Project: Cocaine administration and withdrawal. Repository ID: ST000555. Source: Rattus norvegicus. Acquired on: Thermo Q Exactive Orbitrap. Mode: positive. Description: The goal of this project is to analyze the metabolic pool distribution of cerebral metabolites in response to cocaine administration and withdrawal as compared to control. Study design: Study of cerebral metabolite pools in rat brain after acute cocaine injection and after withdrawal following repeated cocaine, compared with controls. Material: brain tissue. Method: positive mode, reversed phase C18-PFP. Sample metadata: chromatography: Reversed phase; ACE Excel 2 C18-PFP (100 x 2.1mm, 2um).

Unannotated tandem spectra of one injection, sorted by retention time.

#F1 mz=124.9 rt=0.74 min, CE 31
strong (>30%): 81.1 82.2 96.2 97.1 106.2 107.2
medium (5-30%): 57.3 67.1 69.1 83.1 84.3 98.0 108.0 125.1
weak (<5%): 56.7 93.2 109.0

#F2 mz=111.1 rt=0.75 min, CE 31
strong (>30%): 69.3 83.2
medium (5-30%): 82.2 84.1 89.8 93.2

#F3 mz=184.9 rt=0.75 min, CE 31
strong (>30%): 93.1
medium (5-30%): 75.1 86.2 110.1 125.0 139.1 157.1 166.1 167.1
weak (<5%): 138.2

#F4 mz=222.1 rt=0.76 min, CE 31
strong (>30%): 204.0

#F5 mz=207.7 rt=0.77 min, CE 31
strong (>30%): 133.1 189.1 190.1
medium (5-30%): 89.2 109.2 131.0 134.2 145.3 147.2 151.0 161.2 162.1 164.3 171.2 172.1 176.1 179.0 180.1

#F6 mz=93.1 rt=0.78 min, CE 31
strong (>30%): 75.2
medium (5-30%): 57.2

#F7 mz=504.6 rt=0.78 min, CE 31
strong (>30%): 405.9 412.0
medium (5-30%): 308.1 342.0 375.5 391.9 485.7 486.6
weak (<5%): 162.1 243.9 324.2 325.1 390.4 407.0

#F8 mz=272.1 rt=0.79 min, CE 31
strong (>30%): 254.9
medium (5-30%): 93.1

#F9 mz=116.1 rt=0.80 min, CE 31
strong (>30%): 70.1

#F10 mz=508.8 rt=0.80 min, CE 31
strong (>30%): 254.9 416.7
medium (5-30%): 324.7 347.0
weak (<5%): 346.2

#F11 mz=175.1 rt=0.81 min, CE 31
strong (>30%): 112.1 129.0
medium (5-30%): 157.1

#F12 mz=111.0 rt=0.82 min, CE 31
strong (>30%): 68.4 69.2 83.1 93.0
medium (5-30%): 55.2 67.2 84.1 91.1 94.1 101.4 111.2
weak (<5%): 71.0

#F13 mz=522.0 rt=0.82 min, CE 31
strong (>30%): 324.9 486.7
medium (5-30%): 485.8 504.1 504.9
weak (<5%): 342.9

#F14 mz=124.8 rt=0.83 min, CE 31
strong (>30%): 97.1 107.1
medium (5-30%): 67.4 68.2 69.1 79.2 81.1 82.1 83.2 95.0 96.0 106.1 108.1 125.1
weak (<5%): 57.1

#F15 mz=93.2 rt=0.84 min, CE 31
strong (>30%): 75.2
medium (5-30%): 57.1

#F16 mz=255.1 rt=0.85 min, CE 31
strong (>30%): 123.2

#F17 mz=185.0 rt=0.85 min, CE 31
strong (>30%): 86.1 166.1 167.1
medium (5-30%): 60.2 84.2 93.0 94.1 110.2 125.1 138.2 140.2 142.1 156.1 157.2 168.1
weak (<5%): 124.4 126.2 139.1

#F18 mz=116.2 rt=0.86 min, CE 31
strong (>30%): 70.1

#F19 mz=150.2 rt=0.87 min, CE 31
strong (>30%): 123.2 131.1 132.1 133.0 150.1
medium (5-30%): 103.2 104.0 107.0 114.0 121.0 122.1 134.2 135.1
weak (<5%): 79.1 108.1 109.2

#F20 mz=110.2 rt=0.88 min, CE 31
strong (>30%): 93.1
medium (5-30%): 67.2 81.2 82.1 83.0
weak (<5%): 68.2

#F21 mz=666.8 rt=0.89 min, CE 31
strong (>30%): 363.3 441.0 463.6 486.5 514.0 533.3 550.1 586.0 630.2 631.3 647.4 648.8 650.3
medium (5-30%): 314.1 386.0 445.1 523.6 616.8

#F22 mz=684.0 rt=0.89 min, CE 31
strong (>30%): 324.9 428.9 486.0 486.9 648.7 666.9
medium (5-30%): 340.1 341.0 355.0 376.3 382.1 528.6 548.9 592.7
weak (<5%): 503.5

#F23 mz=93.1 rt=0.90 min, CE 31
strong (>30%): 75.2
medium (5-30%): 57.1

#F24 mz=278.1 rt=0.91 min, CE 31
strong (>30%): 260.1

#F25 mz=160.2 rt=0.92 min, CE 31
strong (>30%): 60.1 101.1
medium (5-30%): 83.0
weak (<5%): 102.1

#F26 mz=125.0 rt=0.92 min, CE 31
strong (>30%): 97.1 107.1
medium (5-30%): 68.2 69.1 81.2 82.2 83.2 95.3 96.1 98.1 106.2 108.1 125.1
weak (<5%): 79.3 109.0

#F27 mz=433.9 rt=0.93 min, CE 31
strong (>30%): 255.0 416.9
medium (5-30%): 324.9 415.3 416.1

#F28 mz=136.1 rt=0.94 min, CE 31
strong (>30%): 89.1 93.1 107.1 118.0 136.1
medium (5-30%): 73.3 90.0 91.1 94.2 108.2 109.2 113.6 117.1 119.1
weak (<5%): 74.3 79.2 99.1 100.1

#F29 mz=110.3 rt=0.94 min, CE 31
strong (>30%): 93.1
medium (5-30%): 67.2 82.1 83.1

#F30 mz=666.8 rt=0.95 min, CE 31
strong (>30%): 324.0 561.4
medium (5-30%): 260.1 373.8 378.2 469.0 470.2 537.3

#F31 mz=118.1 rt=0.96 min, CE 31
strong (>30%): 72.1

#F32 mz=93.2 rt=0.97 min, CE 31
strong (>30%): 75.1
medium (5-30%): 57.0

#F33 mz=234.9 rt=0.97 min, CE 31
strong (>30%): 118.2
medium (5-30%): 217.0
weak (<5%): 72.2

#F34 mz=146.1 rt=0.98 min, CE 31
strong (>30%): 87.1 104.2 128.1 129.0
medium (5-30%): 60.2 86.1 127.0

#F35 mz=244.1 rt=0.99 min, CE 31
strong (>30%): 112.1

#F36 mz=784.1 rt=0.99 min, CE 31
strong (>30%): 324.9 486.7
medium (5-30%): 270.9 288.8 485.9 648.8

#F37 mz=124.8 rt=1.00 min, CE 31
strong (>30%): 82.1 96.2 97.1 106.1 107.1
medium (5-30%): 57.1 58.2 68.1 69.2 79.1 81.2 83.1 94.0 95.0 108.1 109.1
weak (<5%): 55.2 93.2

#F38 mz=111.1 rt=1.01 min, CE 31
strong (>30%): 82.1 84.1 94.1
medium (5-30%): 68.1 69.1 81.2 83.3 93.0 103.0 111.2
weak (<5%): 67.2

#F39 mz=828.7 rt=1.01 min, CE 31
strong (>30%): 470.3 649.0 668.7 778.9
medium (5-30%): 325.0 810.0

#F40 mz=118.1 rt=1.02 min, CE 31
strong (>30%): 72.1

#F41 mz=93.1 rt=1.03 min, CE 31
strong (>30%): 75.1
medium (5-30%): 57.1

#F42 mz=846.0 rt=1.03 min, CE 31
strong (>30%): 486.5 595.1 648.8 723.7 810.8 828.8
medium (5-30%): 324.2 325.0 514.0 667.0 758.2 787.2 809.3 829.5 835.2

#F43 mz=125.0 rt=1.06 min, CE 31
strong (>30%): 97.2 107.1
medium (5-30%): 68.2 69.2 79.2 81.2 82.1 83.1 84.1 96.2 98.1 106.1 108.2
weak (<5%): 57.1 125.1

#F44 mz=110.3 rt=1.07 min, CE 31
strong (>30%): 93.1
medium (5-30%): 67.2 68.1 81.0 82.1 83.1

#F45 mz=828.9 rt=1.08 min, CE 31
strong (>30%): 324.9 486.6 648.7 810.8
medium (5-30%): 289.1 485.4 504.9 667.0 708.3 747.1
weak (<5%): 487.3

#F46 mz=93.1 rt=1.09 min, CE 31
strong (>30%): 75.1
medium (5-30%): 57.1

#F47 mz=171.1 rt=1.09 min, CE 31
strong (>30%): 124.1
medium (5-30%): 125.1 153.0

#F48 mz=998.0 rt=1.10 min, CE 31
strong (>30%): 325.0 486.6 648.9
medium (5-30%): 324.4 485.7 648.2 666.3 666.9 810.9 828.8
weak (<5%): 810.3

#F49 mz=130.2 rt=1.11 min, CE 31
strong (>30%): 84.1

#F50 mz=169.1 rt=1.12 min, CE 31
strong (>30%): 124.1 141.1
medium (5-30%): 142.1 151.1 152.1 153.0
weak (<5%): 126.1

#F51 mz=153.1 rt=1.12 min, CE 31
strong (>30%): 136.1
medium (5-30%): 107.1

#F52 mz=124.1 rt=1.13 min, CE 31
strong (>30%): 124.0
weak (<5%): 80.2 81.2 95.0 97.2 105.1 106.2 107.1

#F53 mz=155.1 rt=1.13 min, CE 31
strong (>30%): 137.1 138.1
medium (5-30%): 107.1 108.1 109.1 136.1

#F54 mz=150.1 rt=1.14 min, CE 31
strong (>30%): 133.1
medium (5-30%): 104.1

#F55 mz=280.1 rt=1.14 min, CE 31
strong (>30%): 262.1

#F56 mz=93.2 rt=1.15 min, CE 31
strong (>30%): 75.1
medium (5-30%): 57.1

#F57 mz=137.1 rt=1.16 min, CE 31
strong (>30%): 119.1 137.1
medium (5-30%): 64.4 65.1 81.1 90.0 95.2 100.1 108.0
weak (<5%): 73.1 85.2 93.1 94.1 109.2 118.0

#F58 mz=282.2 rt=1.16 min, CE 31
strong (>30%): 150.1 263.1
medium (5-30%): 264.2

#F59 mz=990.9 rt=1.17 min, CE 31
strong (>30%): 487.0 648.9 963.2 972.7
medium (5-30%): 664.4 665.4 767.5 810.5

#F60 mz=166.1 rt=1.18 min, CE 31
strong (>30%): 148.9
weak (<5%): 120.1

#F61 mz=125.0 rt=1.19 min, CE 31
strong (>30%): 97.1 107.2
medium (5-30%): 68.3 69.2 79.2 81.2 82.1 83.1 95.2 96.2 106.0 125.2
weak (<5%): 57.2 98.1 108.1

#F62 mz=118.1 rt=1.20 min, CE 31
strong (>30%): 72.1

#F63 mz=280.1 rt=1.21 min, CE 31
strong (>30%): 262.1

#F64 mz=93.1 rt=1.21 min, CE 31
strong (>30%): 75.2
medium (5-30%): 57.1

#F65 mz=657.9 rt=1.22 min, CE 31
strong (>30%): 260.2 363.1 400.1 416.7 519.3 576.5 588.4 615.0 626.1 628.3 639.2
medium (5-30%): 302.4 435.0 501.3 638.0 641.5

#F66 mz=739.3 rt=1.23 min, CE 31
strong (>30%): 360.3 576.3 577.5 642.1 656.8 689.1 703.9 729.0
medium (5-30%): 256.4 317.2 478.4 485.7 500.6 529.9 574.4 623.2 694.4 700.0

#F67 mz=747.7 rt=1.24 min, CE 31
strong (>30%): 434.0 465.4 551.0 601.4 637.3 729.1
medium (5-30%): 260.8 316.2 423.2 453.3 716.0 730.2

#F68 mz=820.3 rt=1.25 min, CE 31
strong (>30%): 567.0 649.0 657.2 666.0 711.8 729.6 770.8 801.0
medium (5-30%): 324.9 485.9 486.7 491.8 531.5 537.3 550.7 600.0 771.6 803.6

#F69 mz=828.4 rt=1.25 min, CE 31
strong (>30%): 324.8 421.2 486.1 486.7 624.0 648.5 810.9
medium (5-30%): 485.0 502.3 503.4 587.7 611.2 666.5 682.2 772.6 809.1
weak (<5%): 505.1

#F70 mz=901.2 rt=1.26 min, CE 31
strong (>30%): 819.4 826.2
medium (5-30%): 416.8 486.7 501.2 529.9 530.9 730.1 737.9 748.5 821.0 852.4 881.9

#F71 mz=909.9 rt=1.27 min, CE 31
strong (>30%): 342.3 360.1 406.2 544.3 687.2 758.9 839.5 845.9 894.1
medium (5-30%): 501.2 543.6

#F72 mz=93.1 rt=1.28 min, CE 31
strong (>30%): 75.0
medium (5-30%): 57.2

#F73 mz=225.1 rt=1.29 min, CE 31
strong (>30%): 208.1

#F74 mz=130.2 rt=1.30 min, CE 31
strong (>30%): 84.1
